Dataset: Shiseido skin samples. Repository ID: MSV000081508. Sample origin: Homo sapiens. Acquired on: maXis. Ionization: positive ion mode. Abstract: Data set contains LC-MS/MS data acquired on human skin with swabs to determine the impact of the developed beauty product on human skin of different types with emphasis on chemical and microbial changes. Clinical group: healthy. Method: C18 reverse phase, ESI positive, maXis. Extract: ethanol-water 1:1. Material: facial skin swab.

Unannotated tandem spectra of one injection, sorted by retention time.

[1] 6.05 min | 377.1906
297.2402	100
234.8579	17
369.3815	16
285.1904	16
255.8736	15
317.0442	14
291.8796	14
298.2464	12
194.1022	12
314.8824	12

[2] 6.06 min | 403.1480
283.2610	100
403.1533	28
284.2655	22
347.0898	13
348.0864	6
319.0973	5

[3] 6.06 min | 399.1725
283.2617	100
399.1777	87
283.3004	25
296.2962	15
360.3646	13
145.1022	12
365.6687	12
277.1698	12
301.9044	12
157.1228	11

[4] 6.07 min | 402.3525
402.3579	100
283.2620	70
284.2668	10
347.0906	7
400.1858	3

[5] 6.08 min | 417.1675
417.1712	100
331.0548	48
361.1088	45
329.0782	28
401.1757	24
320.9095	23
362.1160	22
330.4065	22
339.3860	22
273.1570	21

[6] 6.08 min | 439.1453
439.1481	100
420.1789	50
419.1822	40
437.2175	38
279.1634	28
140.0140	28
430.9927	27
380.8652	27
432.3510	26
437.1880	25

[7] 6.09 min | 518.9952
498.4853	100
507.5147	86
517.3040	62
510.0046	49
395.9880	40
444.7554	37
280.2775	36
480.4804	36
501.0783	34
436.3481	33

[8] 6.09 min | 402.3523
402.3553	100
283.2614	59
284.2657	16
400.3432	5

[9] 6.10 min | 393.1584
393.1610	100
285.1715	27
303.1922	23
335.1450	16
362.3756	13
275.1336	13
298.8779	9
211.2233	9
375.1545	9
323.2215	9

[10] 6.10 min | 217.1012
217.1041	100
167.0880	15
200.1344	14
174.9789	7

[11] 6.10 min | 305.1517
96.9999	100
231.0094	85
244.9498	84
235.0058	71
184.0605	67
287.2874	59
303.1673	43
287.1341	21

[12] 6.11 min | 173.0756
173.0755	100
156.9641	15
167.9480	12

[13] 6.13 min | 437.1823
437.1872	100
419.1765	81
365.1408	44
375.2364	32
373.2241	15
341.2624	15
401.1621	14
377.2465	11
393.1722	11
419.2972	11

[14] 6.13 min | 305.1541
233.1822	100
252.1301	81
223.1207	59
161.0950	58
267.8428	48
201.0117	44
227.8963	20
298.6805	14

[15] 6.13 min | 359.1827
148.9901	100
359.1855	44
264.8839	36
330.8969	36
340.8722	30
320.8682	28
309.2028	27
231.0535	27
290.9048	27
163.1118	25

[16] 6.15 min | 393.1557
393.1595	100
303.1806	86
267.1617	43
285.1720	33
383.1395	30
275.1271	27
286.1775	20
329.8510	17
304.1909	17
261.0250	15

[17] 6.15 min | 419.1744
419.1780	100
341.2652	64
342.2637	29
417.1646	21
401.1637	20
402.1732	19
337.0568	19
376.1459	19
322.2006	19
373.0176	19

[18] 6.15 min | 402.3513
402.3557	100
283.2613	38
400.3297	20
152.1071	18
320.2832	17
89.0573	15
302.0902	14
329.0355	14
393.4767	14
368.8843	12

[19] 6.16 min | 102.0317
88.0219	100
90.5255	65
99.5298	55
84.9579	46
97.0276	46
81.5181	39
88.1593	9
92.1364	6

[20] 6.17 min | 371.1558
371.1606	100
369.1804	19
190.9595	12
342.8885	12
154.9321	10
369.1452	10
363.1882	10
348.9872	9
347.2255	8
369.2708	8

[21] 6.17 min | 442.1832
419.1768	100
437.1889	78
227.1953	31
438.1966	27
440.1581	24
176.1317	23
439.1770	22
423.2358	22
302.0524	22
385.1665	20

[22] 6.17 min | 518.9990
507.4954	100
517.3116	76
498.4800	72
498.5330	45
227.0153	32
511.9802	31
250.9093	30
463.9988	29
196.1189	28
482.7421	28

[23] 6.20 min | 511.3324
511.3387	100
493.3269	26
494.3286	11
227.1953	9
507.4998	9
495.3394	5
413.0995	4
499.8253	4
451.9677	4
509.4983	4

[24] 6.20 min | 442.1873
419.1787	100
363.3138	95
437.1848	72
364.3076	49
195.1268	47
424.1781	45
388.1975	27
292.0262	26
358.3256	25
440.1779	24

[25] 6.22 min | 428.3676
309.2759	100
428.3730	100
310.2774	22
392.1771	11
95.0843	10
351.1461	7
324.3253	7
271.8665	7
393.2122	7
90.9738	6

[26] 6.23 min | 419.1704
419.1729	100
401.1614	50
227.1983	23
410.0020	19
400.2842	17
366.1479	12
417.2723	12
402.1593	12
97.0985	11
273.1798	10

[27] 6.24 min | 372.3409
372.3453	100
283.2611	57
284.2635	17

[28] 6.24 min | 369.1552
283.2641	100
154.9291	46
172.9400	41
190.9496	35
359.8683	31
351.1423	28
136.9221	27
245.2209	27
351.1628	27
106.0441	23

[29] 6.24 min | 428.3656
309.2791	100
426.3050	21
310.2720	19
227.2019	18
426.1609	14
284.1385	12
335.4128	12
299.9092	11
177.1095	11
340.1881	10

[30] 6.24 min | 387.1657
369.1625	100
387.1709	65
351.1523	44
190.9531	34
312.8692	16
154.9338	15
368.8725	15
371.1543	14
127.1068	13
95.0887	12

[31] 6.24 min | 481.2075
287.1910	100
254.1569	68
373.1519	58
441.1845	54
261.1740	54
279.1808	52
225.1533	47
259.1628	47
304.1809	44
465.2091	42

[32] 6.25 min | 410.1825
387.1747	100
332.0653	90
369.1654	78
393.1636	74
394.2619	71
408.1985	58
227.1960	53
344.8552	52
190.9545	51
306.0652	49

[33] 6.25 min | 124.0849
124.0856	100
124.0341	17
124.1232	17
123.3183	5

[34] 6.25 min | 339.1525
339.1560	100
298.9188	35
230.9356	32
297.1793	27
320.3092	24
279.0370	24
233.1242	24
254.9876	21
196.0823	21
277.8570	20

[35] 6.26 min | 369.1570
283.2681	100
190.9529	71
192.9548	44
288.9227	38
367.2616	37
136.9177	37
359.8719	36
341.3480	32
321.1192	30
299.8418	30

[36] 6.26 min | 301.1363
301.1369	100
275.1507	50
241.9404	24
257.1326	24
282.2723	22
271.0636	19
266.9057	19
112.1197	18
193.9439	17
263.3181	8

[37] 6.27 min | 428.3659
428.3716	100
309.2743	77
426.1407	60
310.2845	24
175.1449	13
85.0276	13
229.9494	12
107.0696	12
279.8337	12
368.8662	11

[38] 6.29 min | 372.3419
372.3474	100
283.2611	89
284.2646	13
330.8769	5
336.0132	5
307.0061	4
299.9111	4
258.1351	4
283.3435	4

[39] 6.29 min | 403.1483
347.0909	100
283.2648	55
182.0677	49
385.2696	42
371.8800	40
351.1532	38
129.0476	37
361.1107	31
381.8097	31
230.0749	30

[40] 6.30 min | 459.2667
318.1399	100
457.2708	80
275.1332	76
317.1503	67
335.1471	65
432.8225	51
373.2004	49
391.2071	43
233.0932	38
360.8898	38

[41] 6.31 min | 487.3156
487.3216	100
485.2730	8
248.9292	6
252.1650	6
408.3519	6
109.0993	5
481.7411	5
378.3920	4
368.3123	4
485.7794	4

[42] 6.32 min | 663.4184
255.2340	100
661.4277	84
556.6602	80
648.5648	74
399.8296	72
488.9446	72
644.7748	68
261.1324	67
290.1745	66
591.9494	64

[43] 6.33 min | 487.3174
487.3205	100
407.3401	15
479.0852	9
265.1566	7
440.8533	7
463.2887	7
160.1232	7
469.3136	7
428.1299	6
287.1443	6

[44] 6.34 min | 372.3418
283.2616	100
372.3370	83
245.1375	20
370.1802	17
197.0101	16
353.2087	16
306.8435	16
290.9659	15
370.3091	14
120.9623	14

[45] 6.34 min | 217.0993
194.9431	100
170.0560	92

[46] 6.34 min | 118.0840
118.0854	100
100.0218	14

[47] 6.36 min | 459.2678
317.1393	100
275.1256	99
335.1472	74
233.0789	39
391.2037	26
336.1452	20
195.0275	16
373.1983	16
340.8773	14
318.1461	12

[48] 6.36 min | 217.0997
200.1119	100
193.9566	83
105.0333	74

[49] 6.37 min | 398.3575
309.2783	100
398.3600	73
310.2867	19
383.1581	15
255.9138	10
266.8824	9
356.0249	9
311.9160	9
375.8714	9
335.0014	8

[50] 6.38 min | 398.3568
309.2787	100
310.2769	24
272.1581	12
309.3765	12
264.8935	11
195.0149	10
388.8698	10
218.0708	9
379.8682	9
349.1687	9

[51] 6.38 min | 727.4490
641.3458	100
724.4329	77
663.3699	71
270.2653	67
177.1142	66
714.5536	64
453.1369	64
356.3330	61
723.5104	59
724.9327	55

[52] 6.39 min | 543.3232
275.1231	100
317.1309	99
335.1490	75
336.1515	50
457.2535	39
318.1523	38
511.9044	37
283.1527	36
423.1755	34
225.0486	33

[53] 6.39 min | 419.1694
403.1546	100
347.0862	25
404.1593	20
417.1635	15
405.4945	10
196.2153	9
274.0920	9
166.1108	8
261.0868	8
394.1531	7

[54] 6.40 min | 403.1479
403.1536	100
347.0923	21
348.0974	6
319.0980	5
305.0490	4
291.0987	3
223.1052	3
233.0919	3
263.1138	3
233.0566	3

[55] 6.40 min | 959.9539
748.0048	100
570.1115	82
269.2448	81
103.0206	70
844.6401	68
439.1588	66
705.8726	65
695.7187	63
293.1385	61
506.2081	59

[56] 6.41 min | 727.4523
727.4568	100
425.1364	21
724.4415	16
426.1420	11
486.7255	9
659.4424	9
244.1214	7
184.0735	7
542.2789	7
103.0752	7

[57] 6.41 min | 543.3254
335.1530	100
317.1390	80
275.1280	59
233.0823	34
336.1508	28
498.4930	22
428.8402	21
458.2626	20
504.4596	17
507.9998	16

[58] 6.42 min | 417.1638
417.1672	100
361.1068	32
331.0580	7
329.0790	7
362.1075	7
245.0907	4
389.1810	4
301.0884	4
335.1233	3
346.0838	3

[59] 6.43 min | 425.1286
324.3251	100
425.1345	28
325.3272	13
347.1630	5
275.1331	5
282.1493	4

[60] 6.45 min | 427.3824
324.3245	100
325.3292	27
